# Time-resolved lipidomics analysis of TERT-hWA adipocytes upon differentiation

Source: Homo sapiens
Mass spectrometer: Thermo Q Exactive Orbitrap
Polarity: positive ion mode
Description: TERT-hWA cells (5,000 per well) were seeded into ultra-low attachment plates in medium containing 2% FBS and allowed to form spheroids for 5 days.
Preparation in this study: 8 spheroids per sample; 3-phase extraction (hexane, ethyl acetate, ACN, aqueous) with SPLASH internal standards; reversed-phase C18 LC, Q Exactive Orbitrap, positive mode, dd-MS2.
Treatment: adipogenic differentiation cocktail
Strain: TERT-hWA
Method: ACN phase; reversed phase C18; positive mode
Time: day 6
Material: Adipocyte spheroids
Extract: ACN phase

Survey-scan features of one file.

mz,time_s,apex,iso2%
295.1518,1855,1.3e5,-
285.1692,1855,7.1e4,-
477.3332,1855,6.3e4,-
346.0320,1855,5.6e4,-
453.3984,1857,9.1e4,-
276.1446,1857,6.5e4,-
305.1721,1857,6.0e4,-
290.2772,1857,5.4e4,-
306.2425,1860,6.2e4,-
273.9420,1860,5.8e4,-
628.1938,1860,5.7e4,-
378.9008,1860,5.5e4,-
298.2456,1863,5.9e4,-
378.3212,1863,4.9e4,-
260.1940,1865,9.9e4,-
297.2791,1865,6.6e4,-
357.2038,1865,6.1e4,-
290.9526,1865,5.4e4,-
253.1206,1865,5.2e4,-
420.2600,1868,7.1e4,-
371.8849,1868,5.8e4,-
372.0662,1868,5.8e4,-
534.8632,1871,1.3e5,-
297.1313,1871,1.1e5,-
469.3935,1871,1.0e5,-
311.2205,1871,6.9e4,-
322.2954,1871,5.7e4,-
468.8727,1871,5.7e4,-
311.2947,1871,5.3e4,-
291.1567,1871,4.9e4,-
321.2057,1873,7.8e4,-
277.1779,1873,7.6e4,-
301.1635,1873,6.9e4,-
702.5369,1873,6.8e4,-
562.5204,1873,6.8e4,-
362.2273,1873,6.6e4,-
319.2844,1873,5.5e4,-
278.2693,1876,7.9e4,-
310.2004,1876,7.2e4,-
455.3138,1876,7.1e4,-
383.1687,1878,8.9e4,-
468.8154,1878,6.9e4,-
478.9272,1878,6.2e4,-
257.2113,1878,6.1e4,-
252.0507,1878,5.7e4,-
360.2014,1878,5.5e4,-
352.2481,1881,1.4e5,-
251.1263,1881,1.3e5,-
538.8002,1881,4.9e4,-
288.1807,1884,1.2e5,-
305.2453,1884,7.5e4,-
258.1704,1884,6.9e4,-
462.1471,1884,5.3e4,-
284.2667,1886,1.1e5,-
309.1677,1886,1.0e5,-
367.1731,1886,9.3e4,-
557.4459,1886,8.3e4,-
560.5215,1886,6.6e4,-
493.8945,1886,5.8e4,-
333.3000,1889,1.1e5,-
670.8379,1889,7.6e4,-
367.2099,1889,6.0e4,-
387.1360,1889,5.6e4,-
299.1848,1889,4.5e4,-
339.1417,1892,1.4e5,-
267.1579,1892,1.3e5,-
454.2933,1892,8.8e4,-
774.2739,1892,6.2e4,-
665.4612,1892,5.7e4,-
295.9426,1892,5.6e4,-
410.9401,1892,5.0e4,-
325.1993,1894,9.3e4,-
352.2337,1894,6.4e4,-
806.8128,1894,4.8e4,-
300.1809,1897,6.4e4,-
344.0349,1897,6.0e4,-
304.2123,1897,5.4e4,-
563.8223,1897,5.4e4,-
385.1840,1900,1.3e5,-
260.1496,1900,1.1e5,-
463.1316,1900,6.9e4,-
416.3742,1900,6.2e4,-
268.1991,1900,5.4e4,-
286.9075,1902,1.2e5,-
616.8162,1902,1.0e5,-
641.8383,1902,9.8e4,-
684.8039,1902,8.5e4,-
265.1049,1902,7.5e4,-
264.9100,1902,6.5e4,-
336.2382,1902,5.0e4,-
432.9189,1902,4.7e4,-
385.1542,1905,9.8e4,-
293.1362,1905,8.5e4,-
289.1775,1905,5.8e4,-
297.2057,1905,5.4e4,-
682.8068,1908,1.2e5,-
420.9685,1908,1.0e5,-
355.1732,1908,6.4e4,-
832.2415,1908,6.2e4,-
327.3818,1908,5.9e4,-
363.3109,1908,5.6e4,-
468.8726,1908,5.5e4,-
334.2950,1908,5.0e4,-
300.2536,1908,4.8e4,-
341.9299,1910,7.9e4,-
425.9069,1910,6.4e4,-
316.2120,1910,6.2e4,-
346.0319,1910,5.0e4,-
352.9834,1913,1.0e5,-
337.1624,1913,8.0e4,-
626.2124,1913,7.0e4,-
380.2283,1913,6.4e4,-
601.4719,1913,6.0e4,-
400.8846,1913,5.5e4,-
343.1732,1916,1.0e5,-
344.0349,1916,5.6e4,-
833.2429,1916,5.5e4,-
302.1593,1916,5.2e4,-
317.1360,1918,9.3e4,-
301.9883,1918,7.7e4,-
276.2173,1918,7.5e4,-
752.7912,1918,6.9e4,-
307.1519,1918,5.9e4,-
563.3706,1918,5.4e4,-
341.1944,1921,8.3e4,-
284.3313,1921,6.1e4,-
298.2458,1921,6.1e4,-
367.2101,1921,5.5e4,-
439.2311,1921,5.1e4,-
257.2113,1921,5.1e4,-
273.1390,1921,5.1e4,-
480.8412,1923,1.5e5,-
253.1419,1923,1.3e5,-
255.1211,1923,8.7e4,-
709.8255,1923,7.9e4,-
613.1838,1923,6.4e4,-
399.2499,1923,6.1e4,-
332.8971,1923,5.2e4,-
381.1889,1926,9.8e4,-
399.2001,1926,7.4e4,-
374.3269,1926,6.3e4,-
555.4664,1926,5.7e4,-
585.4497,1926,5.5e4,-
658.5108,1929,1.4e5,-
311.2560,1929,1.3e5,-
308.9404,1929,1.2e5,-
371.8851,1929,5.5e4,-
505.8635,1931,1.4e5,-
279.1209,1931,7.0e4,-
311.2947,1931,5.3e4,-
439.8722,1931,5.2e4,-
538.8003,1931,5.1e4,-
360.2373,1931,5.0e4,-
252.1889,1934,1.1e5,-
283.2260,1934,8.1e4,-
353.2299,1934,5.3e4,-
750.7941,1937,1.0e5,-
348.2020,1937,7.3e4,-
429.3193,1937,6.3e4,-
507.8599,1937,5.8e4,-
319.2844,1937,5.8e4,-
407.2795,1937,5.2e4,-
369.1889,1939,1.2e5,-
470.2463,1939,9.8e4,-
341.0939,1939,7.7e4,-
339.1782,1939,6.2e4,-
538.1456,1939,6.1e4,-
322.2954,1939,6.0e4,-
309.2836,1939,5.8e4,-
536.8034,1939,5.7e4,-
304.2122,1939,5.4e4,-
567.3218,1942,1.5e5,-
488.9562,1942,1.0e5,-
351.1782,1942,7.2e4,-
381.3411,1942,5.9e4,-
659.5136,1942,5.8e4,-
283.1752,1942,5.6e4,-
385.2353,1945,9.8e4,-
281.1363,1945,9.6e4,-
357.9192,1945,6.6e4,-
560.5213,1945,5.9e4,-
258.1704,1945,5.8e4,-
323.1469,1947,1.2e5,-
573.8507,1947,1.1e5,-
331.2234,1947,9.7e4,-
425.9070,1947,7.7e4,-
253.1049,1947,7.3e4,-
286.1653,1947,5.8e4,-
402.3581,1947,5.3e4,-
391.1075,1950,1.3e5,-
818.7814,1950,6.9e4,-
624.9310,1950,5.2e4,-
287.1474,1953,5.7e4,-
277.9104,1955,1.5e5,-
787.8412,1955,1.5e5,-
629.8626,1955,1.4e5,-
457.2775,1955,1.4e5,-
313.2355,1955,1.3e5,-
816.8416,1955,1.2e5,-
443.3347,1955,1.2e5,-
259.1526,1955,1.2e5,-
1100.7601,1955,1.2e5,-
399.3085,1955,1.1e5,-
748.8545,1955,1.1e5,-
355.2818,1955,1.1e5,-
884.8300,1955,9.4e4,-
830.8084,1955,9.0e4,-
335.1748,1955,9.0e4,-
379.2529,1955,8.2e4,-
952.8176,1955,8.0e4,-
283.9733,1955,7.1e4,-
966.7854,1955,6.4e4,-
457.3505,1955,5.6e4,-
257.1364,1958,1.5e5,-
261.1311,1958,1.3e5,-
1043.3058,1958,1.3e5,-
284.3314,1958,1.3e5,-
855.8277,1958,1.2e5,-
1077.2968,1958,1.2e5,-
413.8854,1958,1.1e5,-
334.2224,1958,1.1e5,-
270.9780,1958,1.1e5,-
813.3369,1958,1.0e5,-
467.3019,1958,1.0e5,-
345.8978,1958,1.0e5,-
315.1785,1958,9.8e4,-
328.1140,1958,8.6e4,-
779.3432,1958,8.0e4,-
1105.7744,1958,7.9e4,-
269.0745,1958,7.9e4,-
331.2100,1958,7.8e4,-
949.3126,1958,7.2e4,-
909.8027,1961,1.5e5,-
990.7886,1961,1.4e5,-
922.8011,1961,1.4e5,-
807.8227,1961,1.3e5,-
982.8025,1961,1.3e5,-
671.8481,1961,1.3e5,-
912.7818,1961,1.3e5,-
943.7970,1961,1.3e5,-
1016.7954,1961,1.2e5,-
1084.7826,1961,1.0e5,-
358.2507,1961,1.0e5,-
977.7904,1961,9.8e4,-
1079.7719,1961,9.4e4,-
264.9285,1961,9.4e4,-
359.2051,1961,9.2e4,-
1050.7915,1961,8.5e4,-
1126.7639,1961,7.5e4,-
604.8665,1961,6.9e4,-
740.8408,1961,6.6e4,-
983.3063,1961,6.3e4,-
1116.7445,1961,6.1e4,-
399.1786,1961,5.9e4,-
343.1158,1961,5.9e4,-
1152.7704,1961,5.7e4,-
1181.7510,1961,4.9e4,-
841.8161,1963,1.4e5,-
276.1920,1963,1.2e5,-
980.7687,1963,9.4e4,-
1048.7557,1963,8.1e4,-
1011.7843,1963,7.9e4,-
781.8170,1963,3.7e4,-
314.0979,1969,4.1e4,-
724.7957,1969,2.0e4,-
578.8457,1971,6.1e4,-
646.8329,1971,5.5e4,-
714.8207,1971,4.3e4,-
782.8094,1971,3.8e4,-
580.8407,1971,2.6e4,-
442.8705,1974,8.9e4,-
306.8952,1974,8.6e4,-
510.8582,1974,7.9e4,-
374.8829,1974,6.7e4,-
444.8658,1974,3.8e4,-
308.8908,1974,3.2e4,-
376.8782,1974,2.9e4,-
512.8535,1974,2.6e4,-
764.8346,1974,1.6e4,-
478.9049,1974,1.2e4,-
266.1016,1977,2.7e4,-
516.8153,1977,2.7e4,-
698.7935,1977,2.6e4,-
754.8137,1977,2.3e4,-
303.8979,1977,2.2e4,-
576.8463,1977,2.0e4,-
766.7802,1977,2.0e4,-
439.8735,1977,1.8e4,-
834.7661,1977,1.8e4,-
437.8753,1977,1.7e4,-
822.8004,1977,1.6e4,-
644.8338,1977,1.5e4,-
890.7876,1977,1.4e4,-
534.8674,1977,1.3e4,-
268.0970,1977,9.9e3,-
272.9451,1979,9.8e4,15
494.8310,1979,3.8e4,-
550.8524,1979,3.7e4,-
714.7789,1979,3.2e4,-
562.8189,1979,3.1e4,-
618.8397,1979,3.1e4,-
380.8396,1979,3.0e4,-
630.8063,1979,3.0e4,-
448.8273,1979,2.9e4,-
686.8269,1979,2.5e4,-
850.7520,1979,2.4e4,-
584.8029,1979,2.2e4,-
696.8476,1979,2.1e4,-
918.7412,1979,2.0e4,-
652.7900,1979,1.8e4,-
902.7518,1979,1.6e4,-
958.7739,1979,1.5e4,-
507.8611,1979,1.3e4,-
302.8918,1979,1.3e4,-
466.8795,1979,1.2e4,-
342.9296,1979,1.2e4,-
510.8162,1982,7.8e4,-
578.8042,1982,5.9e4,-
414.8778,1982,5.2e4,-
646.7921,1982,4.7e4,-
482.8654,1982,4.0e4,-
782.7653,1982,2.8e4,-
628.8606,1982,2.6e4,-
312.8519,1982,2.2e4,-
770.7929,1982,1.5e4,-
760.7685,1982,1.5e4,-
370.8786,1982,1.4e4,-
496.8281,1982,1.4e4,-
341.9338,1982,1.4e4,-
838.7798,1982,1.4e4,-
650.7907,1982,1.3e4,-
526.7899,1982,1.2e4,-
369.8875,1982,1.2e4,-
594.7777,1982,1.1e4,-
718.7785,1982,1.0e4,-
488.8210,1985,2.0e4,-
652.7491,1985,1.8e4,-
390.8141,1985,1.7e4,-
692.7813,1985,1.4e4,-
720.7363,1985,1.4e4,-
398.8917,1985,1.3e4,-
377.8415,1985,1.1e4,-
564.8165,1985,1.1e4,-
376.8351,1985,9.9e3,-
450.8237,1985,9.6e3,-
346.8894,1988,5.9e4,-
458.8020,1988,1.7e4,-
258.9301,1988,1.2e4,-
658.7052,1988,1.1e4,-
330.9038,1988,1.0e4,-
540.8231,1988,1.0e4,-
309.8546,1988,1.0e4,-
522.7718,1988,1.0e4,-
442.7785,1988,8.7e3,-
278.9016,1990,6.1e4,-
352.8457,1990,4.1e4,-
420.8341,1990,2.9e4,-
454.7836,1990,1.3e4,-
404.8485,1990,1.2e4,-
280.8988,1990,1.1e4,-
348.8866,1990,9.2e3,-
328.1149,1990,8.2e3,-
355.2894,1990,8.0e3,-
470.8916,1993,1.4e4,-
538.8788,1993,1.3e4,-
285.8911,1993,1.2e4,-
612.8236,1993,1.1e4,-
698.7347,1993,8.6e3,-
386.7959,1996,1.5e4,-
544.8343,1996,1.3e4,-
312.1661,1996,1.1e4,-
714.7188,1996,1.1e4,-
636.7050,1996,9.9e3,-
251.9407,1996,9.6e3,-
332.2803,1996,7.2e3,-
270.9716,1999,2.9e4,-
476.8481,1999,1.4e4,-
334.9155,1999,1.4e4,-
472.7953,1999,1.3e4,-
688.6836,1999,8.7e3,-
262.2019,1999,7.4e3,-
618.7759,2001,9.4e3,-
351.8548,2001,8.8e3,-
380.2652,2001,8.4e3,-
287.2224,2001,7.5e3,-
330.8635,2004,3.2e4,-
402.9033,2004,1.8e4,-
482.8037,2007,1.2e4,-
538.1643,2007,9.4e3,-
338.2544,2007,8.7e3,-
420.9013,2007,8.5e3,-
428.7974,2010,1.2e4,-
404.8080,2010,1.1e4,-
378.2133,2010,1.0e4,-
295.9575,2010,9.0e3,-
328.1511,2010,8.7e3,-
381.8991,2010,7.9e3,-
446.2762,2010,7.7e3,-
497.8323,2015,1.1e4,-
638.7020,2015,1.1e4,-
